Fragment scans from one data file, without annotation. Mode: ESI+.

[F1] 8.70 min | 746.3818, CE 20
Product m/z: 54.9145 84.9065 177.2024 178.2283 188.7839 232.9855 241.0481 297.0604 309.8039 421.0113 499.2928 512.1466 513.3127 541.0320 544.3488 558.3653 559.0435 563.4472 660.3224 746.3835
relative abundance: 3 5 3 12 5 22 4 8 5 8 27 5 5 37 6 100 8 6 6 10

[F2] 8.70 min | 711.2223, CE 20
Product m/z: 299.0916 322.1441 418.2016 435.2282 443.0581 469.0957 479.2181 487.1062 523.2080 541.0253 559.0356
relative abundance: 6 15 6 14 4 13 17 5 100 3 2

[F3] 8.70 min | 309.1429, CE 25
Product m/z: 118.0656 123.0534 151.0483 152.0323 169.0589 181.0841 192.0338 208.0062 210.0444 228.0550 264.1215 292.1164 309.1430
relative abundance: 2 5 3 6 7 6 77 3 100 7 6 24 87

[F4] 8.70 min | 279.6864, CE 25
Product m/z: 58.0653 84.0810 103.0392 120.0810 149.0236 166.0866 183.1495 197.1468 206.1522 233.0699 240.1712 250.1497
relative abundance: 4 3 3 14 14 4 20 4 100 4 3 4

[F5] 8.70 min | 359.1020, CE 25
Product m/z: 108.9093 137.0962 165.0547 178.2271 181.0173 183.1130 199.0282 207.0659 217.0388 233.0109 235.0493 251.9791 266.7737 269.9894 274.9771 284.1024 316.9637 316.9919 332.1130 335.9339 336.0374 359.1020
relative abundance: 2 2 2 8 3 17 26 2 100 2 21 10 2 9 2 2 5 2 3 4 2 64

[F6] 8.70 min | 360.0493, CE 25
Product m/z: 173.9939 177.0083 178.0165 183.9780 192.0324 199.9725 207.0655 217.0387 218.0425 234.0213 247.0382 247.1406 261.0172 275.0336 275.0488 278.0461 289.0127 291.0279 301.0501 319.0230 319.0608 337.0336
relative abundance: 9 13 19 14 17 10 7 14 12 4 48 5 5 5 6 6 10 47 10 100 12 39

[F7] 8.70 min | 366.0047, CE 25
Product m/z: 91.9782 109.9887 134.9842 152.9947 177.9900 183.0092 190.0504 190.0867 196.0006 199.0044 201.0199 203.9878 204.0111 221.9982 222.0215 226.0152 242.0100 245.0145 283.9678 286.0480 305.9719 323.9829
relative abundance: 9 11 47 13 100 19 5 6 54 6 22 6 6 10 11 27 5 8 7 5 20 9

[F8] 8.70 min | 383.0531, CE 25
Product m/z: 100.1122 175.0392 207.0656 207.1006 238.0044 255.0303 256.0151 267.0188 273.0415 279.0480 281.9940 285.0285 299.0210 299.0442 300.0062 301.0509 317.0312 319.0605 331.8319 341.0674 342.0272 360.0381
relative abundance: 8 5 100 11 10 16 9 4 5 9 13 5 29 6 5 11 30 7 6 5 8 11

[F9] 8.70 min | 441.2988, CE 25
Product m/z: 57.0332 62.9396 71.0854 102.9336 135.1406 149.8699 170.9382 207.0653 265.0164 265.1053 265.1416 273.2365 307.0272 315.1570 316.8389 319.0269 374.4136 441.2984
relative abundance: 2 3 2 3 3 3 2 10 11 36 6 4 4 6 3 3 3 100

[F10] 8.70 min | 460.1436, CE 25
Product m/z: 105.0339 224.0301 257.1002 274.0352 280.9477 281.0895 284.1111 298.9589 331.0571 416.0161 460.1437
relative abundance: 4 2 3 4 5 5 100 3 4 2 21

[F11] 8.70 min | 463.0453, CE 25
Product m/z: 78.0488 144.0112 165.0557 196.9541 214.9649 226.8281 232.7447 259.0758 277.0860 297.7753 299.0440 307.0242 323.0558 325.0350 341.0664 347.0262 359.0767 360.9906 375.0192 403.0123 416.3881 421.0216
relative abundance: 4 4 3 13 13 4 4 18 8 4 4 32 21 36 100 4 24 4 8 11 3 9

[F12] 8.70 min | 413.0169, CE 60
Product m/z: 56.9647 69.0698 70.0651 81.0334 84.0810 90.9477 91.0541 109.0284 127.0390 128.9632 137.0233 144.9581 165.0546 181.9662 198.9688 208.9531 209.9606 211.0051 225.9559 226.9638 249.9561 261.9561
relative abundance: 3 2 3 5 3 3 3 3 7 4 100 3 83 4 4 39 3 8 7 7 5 4

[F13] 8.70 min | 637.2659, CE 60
Product m/z: 62.9818 83.0954 107.0080 116.0011 124.0763 131.0080 151.0339 187.0078 203.7959 209.0768 229.1047 237.0704 239.0869 272.1432 273.1316 301.1260 321.8733 341.1183 387.9036 514.8431 596.5201
relative abundance: 5 4 5 4 3 4 10 4 2 4 4 5 12 3 17 26 4 100 4 4 4

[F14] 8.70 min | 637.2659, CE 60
Product m/z: 62.9817 107.0079 121.0236 131.0076 131.8698 143.9141 151.0340 165.0497 195.0599 209.0758 229.1051 237.0703 239.0866 265.1019 273.1318 276.7139 301.1257 341.1183 365.7265 488.0698 523.9876 543.5994
relative abundance: 4 3 2 2 2 2 6 4 5 8 3 3 10 2 12 2 18 100 2 2 2 2

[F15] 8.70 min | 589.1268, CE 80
Product m/z: 56.9650 84.9599 98.9755 110.9755 115.0068 128.9861 131.0016 133.0174 144.9810 162.9914 165.9939 181.0174 183.0334 184.0045 189.0589 195.0693 199.0281 205.0537 207.0694 223.0643 225.0799 243.0906
relative abundance: 53 4 3 2 5 4 3 4 5 4 7 8 3 8 4 4 10 19 100 10 50 11

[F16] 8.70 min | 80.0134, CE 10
Product m/z: 56.9650 59.0025 60.0447 61.0399 68.0078 74.9756 77.0131
relative abundance: 32 8 3 42 59 5 100

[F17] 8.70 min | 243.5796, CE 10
Product m/z: 151.0747 160.9643 177.9669 178.9746 195.0874 197.1282 201.9557 202.0478 202.8952 203.0523 214.0614 215.0590 219.9662 220.9056 223.0662 225.0757 225.1236 225.9116 226.1069 232.0716 233.0724 241.0768
relative abundance: 4 14 4 3 3 3 6 3 8 4 5 6 7 10 17 8 3 3 3 100 5 19

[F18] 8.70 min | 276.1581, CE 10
Product m/z: 259.0603 276.1581
relative abundance: 1 100

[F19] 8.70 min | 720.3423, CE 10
Product m/z: 54.9047 173.0286 189.0873 268.0160 272.8072 375.1916 403.8057 432.3098 506.9542 515.0595 635.2913 666.7455 720.3419
relative abundance: 4 4 18 4 3 4 3 4 3 5 8 4 100

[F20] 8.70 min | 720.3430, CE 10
Product m/z: 66.9849 152.1908 176.8251 185.9414 189.0873 222.8881 225.2595 232.9859 243.8878 247.8765 295.2522 298.2649 336.4079 383.0564 502.7656 515.0627 532.0349 720.3439
relative abundance: 4 6 5 5 22 7 5 11 5 6 6 5 6 5 6 6 8 100

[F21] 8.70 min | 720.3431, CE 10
Product m/z: 85.9359 94.1075 108.0985 160.1854 183.9045 189.0874 215.1917 257.3018 287.0770 317.9003 468.8280 720.3428
relative abundance: 6 7 3 6 4 20 3 6 7 6 7 100

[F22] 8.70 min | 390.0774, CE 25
Product m/z: 105.0339 106.0370 179.0704 180.0659 214.0889 214.1232 215.1399 229.0382 236.0235 243.1341 246.9908 254.0345 271.0382 292.1366 300.9949 301.0497 310.0546 328.0626 339.0932 346.0212 383.0830 384.0864
relative abundance: 100 7 11 7 9 68 16 8 37 6 14 19 6 6 12 11 43 10 9 6 50 7

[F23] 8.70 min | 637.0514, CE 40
Product m/z: 70.0652 84.0807 86.0601 129.1027 149.1712 153.1754 163.9148 178.2271 199.0280 226.9701 244.9796 246.8522 262.9902 281.0008 333.9352 335.0268 346.9619 353.0369 371.0479 403.4160 542.1522 554.4208
relative abundance: 3 4 3 3 2 2 3 3 8 4 45 3 100 37 4 23 3 21 4 3 2 3

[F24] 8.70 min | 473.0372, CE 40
Product m/z: 70.0651 86.0963 114.0665 129.1026 163.0072 174.9802 181.0178 185.0120 190.9979 194.9964 199.0281 217.0378 226.9691 244.9795 262.9901 281.0010 296.0230 335.0272 353.0386
relative abundance: 5 2 2 3 3 3 15 2 2 2 22 3 4 51 100 30 19 4 2

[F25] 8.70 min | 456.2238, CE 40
Product m/z: 58.0654 70.0653 85.0285 162.9915 165.0549 178.2267 187.0028 191.0164 205.0138 280.1183
relative abundance: 100 2 3 2 6 5 7 6 3 2

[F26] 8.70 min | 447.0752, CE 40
Product m/z: 199.0282 217.0387 235.0493 236.0090 240.0548 249.0652 254.0199 258.0650
relative abundance: 4 51 100 6 4 3 2 4

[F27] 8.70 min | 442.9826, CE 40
Product m/z: 70.0653 72.0809 86.0966 110.0711 114.0661 121.0008 125.9359 153.0290 177.0548 178.2252 182.9949 199.0283 232.9860 245.8884 250.3082 257.0339 267.0665 267.1128 275.0204 276.0893 364.3962 395.1416
relative abundance: 4 4 4 3 4 3 5 55 5 4 3 3 100 3 3 6 6 12 3 4 2 2

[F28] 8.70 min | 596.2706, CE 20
Product m/z: 258.1855 596.2706
relative abundance: 37 100

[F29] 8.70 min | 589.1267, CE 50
Product m/z: 131.0016 181.0174 199.0281 207.0694 225.0799 243.0905 244.9791 253.0749 261.1010 262.9900 267.0905 271.0856 279.0905 285.1011 295.0852 313.0959
relative abundance: 2 4 5 40 100 83 5 8 4 7 6 5 3 3 7 7

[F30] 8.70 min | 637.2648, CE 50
Product m/z: 56.0809 63.0940 71.0993 78.0192 111.9070 226.0032 239.0860 241.1146 274.2659 301.1252 319.1371 341.1182 361.9113 418.5096
relative abundance: 3 3 3 2 3 3 6 3 3 5 3 100 4 3

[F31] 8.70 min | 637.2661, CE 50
Product m/z: 151.0343 239.0860 301.1256 319.1367 341.1183
relative abundance: 2 5 7 3 100

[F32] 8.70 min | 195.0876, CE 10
Product m/z: 89.0596 121.0284 195.0877
relative abundance: 1 1 100

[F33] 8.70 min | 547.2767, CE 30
Product m/z: 178.2270 209.0442 258.1861 434.2182
relative abundance: 5 2 15 100

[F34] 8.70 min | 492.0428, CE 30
Product m/z: 61.0399 178.2278 199.0283 217.0386 241.0501 259.0603 259.0757 260.0798 262.9902 274.0414 277.0866 278.0902 281.0007 287.0013 298.1065 305.0120 316.1185 317.0551 322.0790 323.0226 328.0280 346.0399
relative abundance: 11 5 5 3 18 3 6 7 28 5 20 26 13 9 3 100 6 3 4 88 5 4

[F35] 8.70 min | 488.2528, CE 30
Product m/z: 56.9737 80.9486 101.8691 115.0756 149.9674 170.1750 175.0789 178.2258 192.1053 253.0641 255.0645 255.1022 260.0140 264.0350 271.0749 300.1471 313.0661 330.0952 366.0665 369.1587
relative abundance: 2 3 3 5 4 3 100 5 28 8 2 5 4 3 5 3 5 4 3 4

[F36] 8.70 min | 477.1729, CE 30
Product m/z: 61.0400 131.0493 137.0599 163.0758 177.0554 177.0910 178.2254 205.0863 217.0388 223.0969 233.0103 253.0389 255.0221 301.0508 301.0703 317.0229 319.0603 334.9917 335.0328 395.1017 417.0750 459.0871
relative abundance: 12 5 4 21 5 4 10 17 8 100 4 4 4 11 5 8 15 3 7 4 4 3

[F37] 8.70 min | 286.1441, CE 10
Product m/z: 286.0395 286.1440
relative abundance: 1 100

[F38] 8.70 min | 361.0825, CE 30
Product m/z: 107.0857 121.1015 149.0963 155.1183 193.0298 203.0593 217.0388 220.0412 231.0090 232.0647 235.0056 253.0160 257.0598 276.0324 281.0335 301.0502 301.1045 304.9986 319.0608 320.0210 323.0092 338.0325
relative abundance: 4 3 4 4 11 7 4 4 6 7 14 32 6 6 4 67 5 7 100 13 4 11

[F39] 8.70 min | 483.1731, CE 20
Product m/z: 251.0681 307.1404 483.1726
relative abundance: 2 100 54

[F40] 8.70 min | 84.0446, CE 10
Product m/z: 56.0497 84.0446
relative abundance: 8 100

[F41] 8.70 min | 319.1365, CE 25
Product m/z: 261.1310 319.1364
relative abundance: 9 100

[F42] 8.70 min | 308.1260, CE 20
Product m/z: 114.0663 127.0755 130.0500 267.0066 308.1262
relative abundance: 1 1 1 1 100

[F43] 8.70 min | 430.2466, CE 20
Product m/z: 175.0790 192.1055 254.1026 255.0318 255.0654 384.0053 402.0152 420.0254
relative abundance: 60 100 3 3 14 2 6 4

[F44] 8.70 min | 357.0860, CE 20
Product m/z: 74.0966 181.0841 181.0974 212.0372 221.1288 222.1324 253.0638 254.0476 271.0744 296.0696 297.0535 313.0307 313.0964
relative abundance: 2 10 2 12 6 10 100 9 87 8 3 3 10

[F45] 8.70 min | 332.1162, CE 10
Product m/z: 157.0490 248.9002 262.9267 290.9222 314.1055 332.1161
relative abundance: 2 1 1 3 3 100

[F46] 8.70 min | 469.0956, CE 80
Product m/z: 56.9650 97.9915 116.0021 124.0071 128.0020 134.0126 140.0020 142.0177 146.0124 152.0232 158.0126 160.0283 165.9938 169.0047 169.0536 170.0489 181.0171 184.0043 188.0596 196.0647 199.0279 214.0752
relative abundance: 100 41 90 3 3 72 5 13 4 5 6 7 3 4 3 11 3 4 6 15 3 10

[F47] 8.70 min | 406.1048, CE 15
Product m/z: 229.0473 230.0509 230.0799 230.1175 406.1046
relative abundance: 1 2 1 1 100

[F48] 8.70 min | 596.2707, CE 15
Product m/z: 258.1853 596.2702
relative abundance: 8 100

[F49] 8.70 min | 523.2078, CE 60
Product m/z: 56.9649 97.9915 116.0020 124.0071 130.0500 134.0126 142.0176 152.0231 159.0442 160.0282 170.0490 178.0388 188.0595 196.0646 209.0598 210.0805 214.0751 227.0706 237.0911 238.0751 255.1016 256.0859
relative abundance: 34 50 98 11 5 79 83 5 4 100 76 9 46 57 4 5 42 9 46 17 31 10

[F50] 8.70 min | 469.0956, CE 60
Product m/z: 56.9649 97.9915 116.0020 134.0126 140.0020 142.0177 152.0232 157.0285 158.0126 160.0282 169.0538 170.0490 181.0174 188.0594 196.0646 199.0281 203.0339 210.0802 214.0752 237.0911 238.0751 256.0858
relative abundance: 29 47 100 79 4 12 5 3 5 7 3 6 4 3 57 4 4 4 35 7 8 4

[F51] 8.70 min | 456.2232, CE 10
Product m/z: 58.0653 456.2233
relative abundance: 6 100

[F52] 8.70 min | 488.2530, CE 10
Product m/z: 175.0789 192.1055 488.2526
relative abundance: 9 100 15

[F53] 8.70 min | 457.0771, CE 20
Product m/z: 155.1181 187.0028 205.0134 214.9977 219.0290 233.0084 237.0914 247.0239 251.0189 255.1021 275.0190 281.0454 293.0300 299.0575 299.0920 300.0045 336.0050 337.0233 354.0152 355.0345 415.0548 416.0162
relative abundance: 16 38 23 52 6 100 7 12 5 6 75 6 12 15 17 10 11 9 12 17 6 52

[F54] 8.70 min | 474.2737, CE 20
Product m/z: 175.0790 192.1055
relative abundance: 44 100

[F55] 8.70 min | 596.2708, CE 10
Product m/z: 258.1860 596.2703
relative abundance: 1 100

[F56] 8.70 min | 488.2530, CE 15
Product m/z: 175.0789 192.1055
relative abundance: 17 100

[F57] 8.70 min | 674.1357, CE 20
Product m/z: 232.9856 281.0810 299.0919 317.1022 379.0489 469.0954 487.1060
relative abundance: 4 4 19 2 3 100 36

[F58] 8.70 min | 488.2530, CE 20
Product m/z: 175.0790 192.1056
relative abundance: 46 100

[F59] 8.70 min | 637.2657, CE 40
Product m/z: 319.1364 341.1185
relative abundance: 5 100

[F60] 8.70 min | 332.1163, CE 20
Product m/z: 60.0799 85.0276 151.0746 152.0779 155.0694 156.1014 157.0488 168.0648 184.0289 225.1117 226.1152 230.8894 244.9164 248.9002 254.1099 262.9271 266.9110 272.1209 308.8689 308.8998 314.1050 332.1159
relative abundance: 8 9 9 10 7 9 12 7 11 7 17 5 4 19 7 7 6 11 8 11 12 100

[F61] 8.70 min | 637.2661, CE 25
Product m/z: 319.1361 341.1182
relative abundance: 7 100

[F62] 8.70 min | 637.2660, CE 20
Product m/z: 319.1362 341.1182
relative abundance: 8 100

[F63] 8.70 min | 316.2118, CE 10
Product m/z: 214.9176 231.0215 232.9281 257.1386 274.9168 274.9497 275.0115 275.0325 275.8878 275.9712 276.0347 292.9274 292.9608 293.8973 299.1063 316.2118
relative abundance: 2 2 2 1 1 3 1 11 1 1 2 1 1 2 1 100

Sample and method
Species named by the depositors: Homo sapiens
Data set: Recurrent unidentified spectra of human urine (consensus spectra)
